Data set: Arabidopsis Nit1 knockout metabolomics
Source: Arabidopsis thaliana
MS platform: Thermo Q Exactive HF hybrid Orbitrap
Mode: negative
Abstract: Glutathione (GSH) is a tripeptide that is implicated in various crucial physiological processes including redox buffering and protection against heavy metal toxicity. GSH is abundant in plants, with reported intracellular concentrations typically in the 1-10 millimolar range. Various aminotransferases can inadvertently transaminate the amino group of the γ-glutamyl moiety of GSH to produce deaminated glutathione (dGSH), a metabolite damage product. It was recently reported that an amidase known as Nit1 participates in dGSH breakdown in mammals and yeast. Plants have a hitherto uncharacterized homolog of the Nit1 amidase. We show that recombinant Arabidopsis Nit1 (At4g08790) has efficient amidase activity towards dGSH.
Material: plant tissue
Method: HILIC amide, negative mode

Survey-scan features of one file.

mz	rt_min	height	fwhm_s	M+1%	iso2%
174.967	7.62	2.9e5	4	-	-
293.124	7.62	2.3e5	4	-	-
391.123	7.62	2.3e5	2	-	-
217.033	7.63	2.6e6	3	6	-
296.135	7.63	1.3e6	3	12	-
196.022	7.63	1.1e6	4	8	-
95.013	7.63	8.8e5	4	-	-
341.109	7.63	5.1e5	4	-	-
231.048	7.63	4.6e5	4	-	-
223.028	7.63	3.6e5	5	-	-
182.043	7.63	3.3e5	3	-	-
178.047	7.63	3.2e5	3	-	-
87.008	7.64	2.1e6	5	-	-
116.071	7.64	1.3e6	6	-	-
125.023	7.64	5.7e5	5	-	-
115.039	7.64	2.4e5	4	-	-
133.066	7.64	1.6e6	3	-	-
182.990	7.64	1.2e6	5	-	-
83.013	7.64	4.8e5	4	-	-
189.076	7.64	3.0e5	5	-	-
97.028	7.64	2.4e5	5	-	-
131.034	7.65	3.3e6	5	-	-
297.119	7.65	2.7e6	4	16	-
85.028	7.65	1.8e6	3	5	-
309.113	7.65	1.4e6	4	13	-
172.097	7.65	1.3e6	5	-	-
299.098	7.65	1.3e6	5	10	-
326.110	7.65	1.2e6	3	-	-
106.980	7.65	1.2e6	5	-	-
294.120	7.65	8.3e5	3	-	-
390.054	7.65	6.6e5	4	-	-
114.055	7.65	5.4e5	5	-	-
73.028	7.65	4.9e5	5	-	-
376.038	7.65	4.8e5	4	-	-
204.087	7.65	4.6e5	3	-	-
383.066	7.65	4.5e5	2	-	-
321.081	7.65	3.9e5	4	-	-
165.039	7.65	3.9e5	6	-	-
255.072	7.65	3.4e5	5	-	-
253.093	7.65	3.3e5	5	-	-
351.156	7.65	3.2e5	4	-	-
237.061	7.65	2.6e5	2	-	-
299.089	7.65	2.6e5	3	-	-
371.120	7.65	2.6e5	5	-	-
213.013	7.65	2.5e5	3	-	-
148.545	7.65	2.4e5	3	-	-
323.135	7.66	3.8e6	3	15	-
188.056	7.66	3.2e6	3	8	-
168.033	7.66	3.0e6	3	-	-
87.007	7.66	2.9e6	3	-	-
422.026	7.66	1.8e6	4	14	13
133.050	7.66	1.7e6	4	3	-
160.061	7.66	1.7e6	3	-	-
146.045	7.66	1.6e6	3	5	-
91.002	7.66	1.5e6	2	-	-
313.130	7.66	1.2e6	3	-	-
99.008	7.66	9.6e5	4	-	-
145.013	7.66	9.0e5	5	-	-
177.076	7.66	8.2e5	3	-	-
304.068	7.66	6.5e5	5	-	-
75.007	7.66	4.8e5	3	-	-
361.068	7.66	4.5e5	3	40	-
301.060	7.66	4.3e5	2	-	-
401.113	7.66	3.2e5	3	-	-
117.018	7.66	3.2e5	4	-	-
239.077	7.66	2.8e5	4	-	-
426.162	7.66	2.8e5	3	-	-
277.054	7.66	2.6e5	3	-	-
107.034	7.66	2.5e5	4	-	-
216.051	7.66	2.5e5	3	-	-
191.019	7.67	3.9e6	3	6	-
215.032	7.67	2.5e6	3	5	-
129.018	7.67	2.4e6	4	5	-
338.110	7.67	2.3e6	3	12	-
195.033	7.67	1.8e6	3	-	-
193.035	7.67	1.4e6	3	-	-
72.992	7.67	1.3e6	3	-	-
193.071	7.67	1.2e6	3	-	-
239.059	7.67	1.2e6	7	-	-
174.016	7.67	1.2e6	3	-	-
113.034	7.67	1.1e6	3	-	-
158.045	7.67	1.1e6	3	-	-
295.067	7.67	1.1e6	3	7	-
447.172	7.67	9.5e5	3	25	-
253.056	7.67	9.4e5	3	-	-
293.099	7.67	8.9e5	3	-	-
144.029	7.67	8.0e5	3	-	-
173.045	7.67	7.8e5	4	-	-
142.050	7.67	7.0e5	3	-	-
120.995	7.67	7.0e5	3	-	-
167.020	7.67	6.4e5	3	-	-
194.049	7.67	6.2e5	2	-	-
132.029	7.67	5.4e5	3	-	-
219.051	7.67	5.0e5	2	-	-
122.024	7.67	4.8e5	4	-	-
238.035	7.67	4.7e5	3	-	-
403.146	7.67	4.2e5	3	-	-
126.019	7.67	4.0e5	3	-	-
156.052	7.67	2.8e5	5	-	-
144.066	7.67	2.4e5	3	-	-
